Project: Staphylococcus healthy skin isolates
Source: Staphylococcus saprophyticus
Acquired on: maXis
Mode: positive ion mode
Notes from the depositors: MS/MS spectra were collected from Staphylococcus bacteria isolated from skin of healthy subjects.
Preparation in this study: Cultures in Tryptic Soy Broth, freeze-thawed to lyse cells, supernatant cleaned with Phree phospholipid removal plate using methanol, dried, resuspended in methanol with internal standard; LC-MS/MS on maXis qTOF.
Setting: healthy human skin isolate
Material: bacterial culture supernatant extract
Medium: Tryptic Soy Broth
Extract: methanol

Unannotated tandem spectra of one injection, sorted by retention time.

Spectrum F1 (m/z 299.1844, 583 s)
[299.1838,999]
[265.1715,145]
[264.2067,46]
[202.1669,116]
[167.0413,207]

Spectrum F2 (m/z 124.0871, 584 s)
[124.0865,999]
[124.0505,110]
[123.0937,99]

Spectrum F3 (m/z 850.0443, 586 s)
[850.0538,290]
[809.0098,262]
[807.9968,999]
[807.9339,98]
[807.8922,105]
[451.9486,151]
[445.1144,90]
[429.9635,98]
[411.9286,143]
[372.9946,95]
[359.9429,133]
[257.9441,128]
[231.1896,90]
[227.9355,83]
[223.0643,141]
[163.9433,100]
[117.0897,106]
[105.0713,121]

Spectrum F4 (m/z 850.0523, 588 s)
[809.0118,123]
[808.0063,999]
[807.7177,87]
[807.4191,72]
[698.9325,75]
[675.9683,142]
[543.9378,80]
[360.0303,71]
[355.0649,167]
[270.0055,75]
[256.9372,78]
[248.9176,64]
[247.9427,88]
[238.9625,94]
[187.0981,87]
[179.1000,66]
[171.1089,94]
[101.0957,80]

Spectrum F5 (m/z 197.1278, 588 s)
[197.1282,999]
[169.1316,172]

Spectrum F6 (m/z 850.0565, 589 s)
[808.9971,337]
[808.0001,999]
[696.0016,86]
[675.9837,216]
[670.4406,79]
[655.9670,81]
[597.4725,74]
[523.8915,75]
[471.9701,87]
[411.9394,125]
[372.0818,75]
[359.9518,82]
[319.9295,203]
[246.9113,70]
[228.9050,117]
[223.0599,68]
[217.2014,72]
[101.0952,91]

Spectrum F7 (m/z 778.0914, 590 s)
[778.0830,379]
[737.0207,172]
[736.0404,413]
[694.9199,156]
[693.9943,999]
[693.9034,146]
[561.9630,140]
[429.9471,159]
[389.9341,233]
[386.2867,154]
[318.9224,297]
[317.9442,225]
[315.9655,143]
[310.9433,132]
[233.9824,130]
[233.1689,127]
[175.1259,151]
[101.0858,156]

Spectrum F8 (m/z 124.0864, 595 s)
[124.0861,999]
[123.9622,26]
[123.0927,127]

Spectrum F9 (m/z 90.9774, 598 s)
[88.0048,999]
[83.9349,348]
[79.0002,586]
